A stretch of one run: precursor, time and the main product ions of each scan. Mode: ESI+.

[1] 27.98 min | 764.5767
dominant [over 70%]: 746.788
major [30 to 70%]: 745.880
minor [10 to 30%]: 747.702	728.676	704.764
trace [up to 10%]: 729.737	727.709	721.823	719.881	718.669	717.797	710.646	706.773	703.853	701.735	690.615	687.125	676.544	675.079	672.669	664.643	663.729	662.674	632.492	630.564	618.489	536.690	508.306

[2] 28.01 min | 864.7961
dominant [over 70%]: 565.568	564.578
major [30 to 70%]: 847.827	591.567	590.619	579.591	578.567	577.614	563.631
minor [10 to 30%]: 847.007	605.573	604.585	593.596	592.585	589.783	576.623	550.546
trace [up to 10%]: 846.074	829.902	619.732	603.564	575.556	567.569	566.647	562.616	551.553	549.591	536.576

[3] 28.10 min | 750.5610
dominant [over 70%]: 732.652
major [30 to 70%]: 731.682
minor [10 to 30%]: 733.654	715.686	714.565	690.560	689.615
trace [up to 10%]: 722.624	713.669	706.794	692.516	691.649	688.974	687.878	686.735	675.407	672.703	663.612	662.636	661.397	629.702	620.467	617.553	607.438	505.433	390.399	387.285	364.335

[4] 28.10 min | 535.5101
dominant [over 70%]: 517.447	461.449
minor [10 to 30%]: 518.436	499.433	475.413	443.456
trace [up to 10%]: 516.424	500.311	493.543	489.424	479.414	478.731	477.469	473.549	471.555	457.366	447.381	419.433	391.409	377.275	363.260	349.272	281.047	237.218	225.159	191.153	151.122	123.088

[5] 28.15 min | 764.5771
dominant [over 70%]: 746.643
major [30 to 70%]: 745.748
minor [10 to 30%]: 747.684	729.557	728.788	704.629
trace [up to 10%]: 755.237	730.769	728.088	718.667	711.870	710.590	706.727	705.657	703.511	693.746	690.579	686.884	684.140	676.556	673.883	660.575	638.757	619.468	618.539	607.342	577.598	184.121

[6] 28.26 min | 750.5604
dominant [over 70%]: 732.657
major [30 to 70%]: 733.728	731.627
minor [10 to 30%]: 715.553	714.597	690.548	663.557
trace [up to 10%]: 722.437	719.889	716.462	713.831	707.647	706.794	692.447	689.624	687.769	679.517	674.750	673.629	672.670	662.570	661.739	658.645	620.480	619.491	618.570	561.649	476.329

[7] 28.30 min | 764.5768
dominant [over 70%]: 746.665
major [30 to 70%]: 745.797
minor [10 to 30%]: 747.655	729.620	728.488	704.554
trace [up to 10%]: 754.916	745.058	720.726	711.682	710.687	706.623	703.744	701.839	686.508	676.543	675.829	668.683	664.692	663.726	662.646	646.075	634.526	632.742	620.688	608.475	426.476	287.284

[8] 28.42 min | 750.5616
dominant [over 70%]: 732.631
major [30 to 70%]: 733.590	731.675
minor [10 to 30%]: 715.583	714.588	690.651	689.612
trace [up to 10%]: 716.667	706.691	705.776	692.656	691.740	687.751	687.055	676.628	674.062	663.495	662.673	661.487	660.882	648.510	647.183	632.605	631.644	619.720	550.098	390.412	185.933

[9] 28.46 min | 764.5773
dominant [over 70%]: 746.644
major [30 to 70%]: 747.596	745.705
minor [10 to 30%]: 729.732	728.756	704.642	703.785
trace [up to 10%]: 718.955	705.741	702.761	701.644	688.595	676.624	675.648	669.496	650.622	634.395	632.694	623.268	618.603	616.795	602.531	571.404	559.656	534.191	494.576	492.392	267.161

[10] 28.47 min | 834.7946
dominant [over 70%]: 184.074	123.081	109.102
major [30 to 70%]: 820.146	799.890	765.417	669.077	570.444	499.764	488.101	463.316	368.126	362.855	340.046	318.713	277.295	235.743	208.164	130.124	118.938	95.085

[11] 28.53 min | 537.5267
dominant [over 70%]: 519.503
major [30 to 70%]: 281.255
minor [10 to 30%]: 520.232	518.816	501.380	477.336	297.305	263.295	239.112	225.193	183.209	169.181
trace [up to 10%]: 502.386	491.559	481.189	479.400	475.541	463.563	459.374	449.547	437.414	282.151	253.199	165.165	141.033	137.142	123.068	113.114

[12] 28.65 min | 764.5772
dominant [over 70%]: 746.684
major [30 to 70%]: 745.732
minor [10 to 30%]: 747.608	729.650	728.711	704.712	701.699
trace [up to 10%]: 732.832	728.031	720.046	718.861	711.712	706.413	703.766	690.727	689.718	687.636	676.882	666.657	663.721	662.593	634.453	632.465	535.328	492.738	476.412	427.675	195.207

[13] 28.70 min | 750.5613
dominant [over 70%]: 732.688
major [30 to 70%]: 733.645	731.662
minor [10 to 30%]: 715.692	714.561	690.641	663.598
trace [up to 10%]: 713.509	706.625	696.745	692.659	689.488	688.323	687.332	676.569	674.591	672.513	662.610	649.623	648.684	647.680	620.583	611.488	605.614	572.582	517.532	349.297	184.120

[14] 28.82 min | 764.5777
dominant [over 70%]: 746.662
major [30 to 70%]: 747.625	745.788
minor [10 to 30%]: 729.605	728.695	704.745
trace [up to 10%]: 755.423	728.043	711.538	710.558	706.577	702.861	689.870	686.612	678.726	676.821	675.627	665.664	663.456	660.748	655.633	650.316	637.614	634.589	632.672	561.504	522.686	433.011

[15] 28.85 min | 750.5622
dominant [over 70%]: 732.631
major [30 to 70%]: 733.676	731.776
minor [10 to 30%]: 715.582	714.668	690.709	663.486
trace [up to 10%]: 731.170	716.696	713.701	705.120	692.613	691.728	689.763	688.721	687.708	686.653	678.424	674.712	662.872	661.705	650.666	649.596	648.537	646.185	591.439	546.607	492.350

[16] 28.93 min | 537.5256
dominant [over 70%]: 519.435	281.199
major [30 to 70%]: 297.226	263.244	225.118	155.156
minor [10 to 30%]: 518.534	501.402	481.267	477.303	239.286	169.201	141.104	127.145	123.145	113.130	99.116
trace [up to 10%]: 520.423	502.423	491.577	479.452	475.542	449.489	309.359	197.179	165.211	151.186	125.048

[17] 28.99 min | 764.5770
dominant [over 70%]: 746.674
major [30 to 70%]: 747.630	745.809
minor [10 to 30%]: 729.690	728.704	704.613
trace [up to 10%]: 735.773	732.567	720.735	712.495	710.760	706.594	703.742	702.746	701.720	678.716	676.658	675.773	673.683	665.547	662.310	648.680	575.575	532.497	467.136	461.337	378.365	239.098

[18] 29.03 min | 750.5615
dominant [over 70%]: 732.712
major [30 to 70%]: 731.716
minor [10 to 30%]: 733.703	715.599	714.598	690.607	689.726	687.867
trace [up to 10%]: 713.758	704.759	704.010	696.696	692.510	691.427	685.653	677.556	676.676	675.671	672.640	663.492	662.649	661.535	632.607	627.815	624.399	620.574	603.509	560.290

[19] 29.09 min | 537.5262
dominant [over 70%]: 519.467
minor [10 to 30%]: 520.381	518.859	501.464	481.178	477.242	449.505	297.238	281.298
trace [up to 10%]: 537.526	505.349	504.255	502.447	491.377	483.352	479.356	475.418	473.431	463.452	459.359	263.311	239.025	225.092	193.219	169.217	155.021	141.166	137.163

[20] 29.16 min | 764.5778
dominant [over 70%]: 102.128
trace [up to 10%]: 723.760	719.143	680.346	585.085	564.905	515.212	374.426	305.093	254.007	252.219	237.283	237.183	235.930	222.913	184.074	139.100	129.845	123.117	123.081	113.060	108.145	100.076	97.065	95.086

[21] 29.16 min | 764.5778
dominant [over 70%]: 746.720
major [30 to 70%]: 745.938
minor [10 to 30%]: 747.776	728.772	704.708
trace [up to 10%]: 732.477	729.660	718.742	706.730	705.851	703.737	702.860	690.732	663.184	660.865	646.344	640.747	638.992	634.671	632.757	605.236	597.354	592.265	574.557	475.272	446.378	436.317	425.410

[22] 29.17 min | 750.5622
dominant [over 70%]: 732.623
major [30 to 70%]: 731.551
minor [10 to 30%]: 733.644	715.606	714.614	690.640	689.776
trace [up to 10%]: 716.738	713.776	705.708	696.487	692.433	688.729	687.788	686.875	676.690	674.592	673.625	663.567	662.634	661.669	659.505	650.244	632.593	579.641	541.440	445.269	405.393

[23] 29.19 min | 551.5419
dominant [over 70%]: 495.231
major [30 to 70%]: 533.420
minor [10 to 30%]: 515.375	491.409	239.229
trace [up to 10%]: 534.400	532.547	505.434	493.422	489.371	477.423	463.106	461.383	439.316	437.432	421.217	363.380	311.384	297.335	295.281	281.254	277.213	225.258	183.229	155.195	151.141	127.152	123.090

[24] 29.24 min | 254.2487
dominant [over 70%]: 236.139
major [30 to 70%]: 237.176	196.129	194.119
minor [10 to 30%]: 218.174	212.135	208.159	197.250	184.225	179.104	168.161	155.143	150.116	137.074
trace [up to 10%]: 222.184	220.156	210.238	181.107	180.208	176.990	176.035	169.106	166.217	163.881	157.164	151.190	123.058	122.122

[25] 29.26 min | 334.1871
dominant [over 70%]: 316.145
major [30 to 70%]: 317.158
minor [10 to 30%]: 274.075	148.918	122.987	109.122	101.079	97.032
trace [up to 10%]: 306.251	299.090	298.252	292.230	288.220	276.188	272.260	260.234	257.155	256.211	235.152	204.168	183.040	180.156	171.150	169.049	167.038	125.082	115.089	113.107

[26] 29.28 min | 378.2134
dominant [over 70%]: 360.308
minor [10 to 30%]: 361.329	342.245	332.412
trace [up to 10%]: 359.421	350.414	343.251	334.337	321.346	320.284	319.346	318.322	316.376	304.290	290.066	278.197	274.255	273.264	248.256	235.243	204.199	141.142	137.145	123.110	113.073	109.097	99.075	97.134

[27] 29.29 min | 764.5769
dominant [over 70%]: 102.128
trace [up to 10%]: 745.660	699.272	570.297	559.479	546.354	504.355	311.672	293.966	293.853	164.927	151.846	148.122	134.895	123.118	109.102	104.063

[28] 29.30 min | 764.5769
dominant [over 70%]: 746.656
major [30 to 70%]: 747.619	745.815
minor [10 to 30%]: 728.579	718.620	704.646
trace [up to 10%]: 736.692	732.014	729.657	720.739	706.606	703.798	702.862	701.706	691.745	690.798	686.731	683.547	676.986	675.408	664.484	663.688	634.657	632.715	628.218	531.609	433.394	288.170

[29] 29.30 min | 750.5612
dominant [over 70%]: 732.629
major [30 to 70%]: 733.593	731.653
minor [10 to 30%]: 715.679	714.647	690.677	663.348
trace [up to 10%]: 741.780	713.737	704.683	692.656	691.588	689.659	687.567	676.626	674.859	673.734	672.646	664.405	662.592	632.711	621.463	618.518	617.488	573.254	505.044	490.528	489.539

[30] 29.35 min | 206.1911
dominant [over 70%]: 188.236
minor [10 to 30%]: 189.201	178.180	173.189	164.133	162.152	149.176	148.078	134.018	122.101	110.139
trace [up to 10%]: 161.052	160.098	146.107	135.081	121.042	111.119	96.078

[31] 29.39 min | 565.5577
dominant [over 70%]: 547.484
minor [10 to 30%]: 548.443	546.559	529.631	519.390	505.563	309.297	297.226	291.350	281.129	253.192	183.234	169.208	155.200	141.077	126.968
trace [up to 10%]: 501.477	477.454	325.328	263.314	257.160	239.255	225.203	197.232	193.161	179.208	151.125	137.083

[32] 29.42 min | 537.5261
dominant [over 70%]: 519.459
minor [10 to 30%]: 520.358	518.790	501.369	481.350	477.451	297.254	281.322	225.154	155.202
trace [up to 10%]: 502.414	491.558	490.935	479.348	476.689	475.527	463.367	459.385	449.498	437.386	393.378	239.270	169.103	141.161	137.121	127.066	123.107	99.123

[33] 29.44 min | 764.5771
dominant [over 70%]: 746.779	745.977
major [30 to 70%]: 747.735
minor [10 to 30%]: 729.511	728.610	720.793	706.131	704.560
trace [up to 10%]: 732.709	719.887	707.182	703.556	701.672	700.852	687.680	676.592	675.806	665.292	634.675	618.574	614.088	599.435	597.674	574.505	520.474	513.494	482.519	351.424

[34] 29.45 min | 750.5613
dominant [over 70%]: 732.611
major [30 to 70%]: 733.592	731.638
minor [10 to 30%]: 715.688	714.763	713.904	703.981	690.540	689.542	663.544
trace [up to 10%]: 721.191	704.990	697.703	692.601	688.807	676.739	675.762	674.633	673.614	671.684	665.505	662.860	661.602	655.517	619.667	576.413	560.375	490.292

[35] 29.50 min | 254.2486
dominant [over 70%]: 236.114
major [30 to 70%]: 237.152	196.107	194.222	182.230	168.180
minor [10 to 30%]: 219.206	218.172	197.174	179.177	155.178	137.132
trace [up to 10%]: 225.269	220.220	212.173	210.230	184.202	177.216	160.154	153.045	142.158	140.053	139.182	138.138	126.117	124.124	122.091	109.147

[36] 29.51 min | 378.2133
dominant [over 70%]: 360.306
minor [10 to 30%]: 361.224	359.671	342.312	318.305
trace [up to 10%]: 350.366	343.336	336.274	334.291	332.284	320.242	317.234	316.241	290.264	280.352	278.332	275.200	252.255	251.298	238.206	177.053	151.134	141.054	139.153	123.052	113.096	101.133	95.068

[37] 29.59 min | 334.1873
dominant [over 70%]: 316.175
minor [10 to 30%]: 317.238	274.172	149.060
trace [up to 10%]: 299.161	298.202	292.317	290.306	288.303	276.304	275.082	267.276	257.185	256.301	222.159	204.218	187.168	183.161	180.210	176.209	171.157	169.186	167.128	164.160	155.039	141.109	137.158	97.115

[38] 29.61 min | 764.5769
dominant [over 70%]: 746.660
major [30 to 70%]: 745.731
minor [10 to 30%]: 747.531	729.602	728.705
trace [up to 10%]: 755.372	748.266	741.479	730.938	721.846	720.297	718.446	704.751	702.584	697.661	690.664	688.784	676.695	663.742	662.544	661.742	634.490	632.418	574.580	566.542	520.474	448.464	388.477

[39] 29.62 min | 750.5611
dominant [over 70%]: 732.622
major [30 to 70%]: 731.794
minor [10 to 30%]: 733.654	714.851	690.636
trace [up to 10%]: 716.582	715.582	713.690	704.569	697.566	692.569	691.528	689.640	688.661	687.582	686.574	675.623	674.752	673.740	663.604	662.693	659.683	651.839	618.524	603.373	559.550	532.598	390.208

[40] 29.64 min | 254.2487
dominant [over 70%]: 236.163
major [30 to 70%]: 237.157
minor [10 to 30%]: 212.075	208.206	196.212	194.226	179.163	169.154	155.080	137.153
trace [up to 10%]: 220.221	219.180	213.161	197.068	195.072	180.190	178.166	177.166	176.095	175.214	164.171	159.185	150.142	140.113	139.149	138.135	125.110	83.079

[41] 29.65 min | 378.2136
dominant [over 70%]: 360.252
minor [10 to 30%]: 361.221	318.375
trace [up to 10%]: 359.318	344.397	343.073	342.248	336.335	334.163	333.186	332.270	324.303	321.315	320.191	319.334	304.231	302.306	290.184	279.080	262.064	250.195	222.173	178.205	137.064	123.113	121.135	111.111	109.095

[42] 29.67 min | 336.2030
dominant [over 70%]: 318.217
major [30 to 70%]: 319.234
minor [10 to 30%]: 300.165	278.249	276.223	136.991	122.979
trace [up to 10%]: 317.270	308.240	301.114	294.125	292.229	290.238	274.329	248.281	237.170	222.131	204.186	201.157	182.185	179.181	169.171	165.150	164.101	163.142	152.173	138.083	115.076

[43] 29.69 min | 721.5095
dominant [over 70%]: 703.599
major [30 to 70%]: 702.596	661.492
minor [10 to 30%]: 704.748	685.597	665.323	660.705
trace [up to 10%]: 686.611	684.669	675.641	674.746	667.612	664.412	663.506	659.499	658.621	657.597	647.376	645.717	643.299	633.482	632.607	605.401	603.695	591.411	477.397	461.332	183.977

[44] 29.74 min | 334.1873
dominant [over 70%]: 316.253
minor [10 to 30%]: 317.228	298.325	274.219	123.110	113.104	101.056
trace [up to 10%]: 315.277	306.341	299.178	290.319	288.197	276.200	271.244	260.258	257.028	235.220	234.297	204.155	194.166	171.061	169.079	165.153	163.960	149.096	115.126	109.145	99.089

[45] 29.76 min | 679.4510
dominant [over 70%]: 661.522
major [30 to 70%]: 623.303
minor [10 to 30%]: 662.485	660.781
trace [up to 10%]: 643.646	633.589	621.470	619.496	618.552	617.773	607.354	605.426	604.756	591.569	567.250	551.400

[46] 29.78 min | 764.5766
dominant [over 70%]: 102.128
trace [up to 10%]: 746.654	581.166	549.475	530.525	520.505	518.804	492.677	478.989	449.131	443.005	336.187	299.106	294.107	291.759	243.878	211.232	209.901	204.262	200.816	193.100	125.902	123.118	123.080	122.059	109.102	108.000	97.065

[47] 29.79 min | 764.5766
dominant [over 70%]: 746.607
major [30 to 70%]: 745.745
minor [10 to 30%]: 747.706	729.703	728.700	704.646
trace [up to 10%]: 737.879	722.892	717.829	706.608	705.639	703.724	690.574	675.611	668.644	660.866	646.469	634.459	632.900	620.441	590.666	574.549	553.516	531.410	506.611	428.833	323.284	254.105

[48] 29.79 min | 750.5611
dominant [over 70%]: 732.564
major [30 to 70%]: 733.544	731.652
minor [10 to 30%]: 715.662	714.610	690.646	689.728	663.577
trace [up to 10%]: 718.765	713.687	706.889	696.522	692.519	691.611	687.771	675.566	672.295	662.718	661.851	658.955	578.392	576.436	562.438	506.015	488.433	478.419	432.359	378.179

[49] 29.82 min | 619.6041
dominant [over 70%]: 601.494
minor [10 to 30%]: 602.603	583.514	559.594	363.381
trace [up to 10%]: 577.679	573.717	561.451	558.832	557.584	555.677	531.519	377.345	373.390	337.381	309.309	307.328	293.173	289.324	281.248	265.303	253.280	221.227	205.258	197.237	183.147	179.198	135.181

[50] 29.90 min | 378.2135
dominant [over 70%]: 360.313
minor [10 to 30%]: 361.228	318.265
trace [up to 10%]: 359.682	350.376	343.200	342.339	336.268	334.266	332.285	320.127	319.193	316.329	290.254	264.199	248.082	227.265	222.165	201.186	178.102	165.131	164.114	138.018	125.106	123.065	111.088	109.016	99.007

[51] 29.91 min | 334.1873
dominant [over 70%]: 316.267
major [30 to 70%]: 317.213
minor [10 to 30%]: 274.232	180.170	169.188	123.066	101.099	97.134
trace [up to 10%]: 315.374	306.370	299.224	292.255	290.332	288.205	276.294	246.159	220.130	183.150	171.191	154.995	149.153	141.187	139.157	137.130	115.060	113.114	111.083	109.095

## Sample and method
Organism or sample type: Homo sapiens
Mass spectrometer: LTQ Orbitrap Velos
Sample: strain: HEK293T-ACE2; treatment: mock infection; time: 24 h; material: cells
Study: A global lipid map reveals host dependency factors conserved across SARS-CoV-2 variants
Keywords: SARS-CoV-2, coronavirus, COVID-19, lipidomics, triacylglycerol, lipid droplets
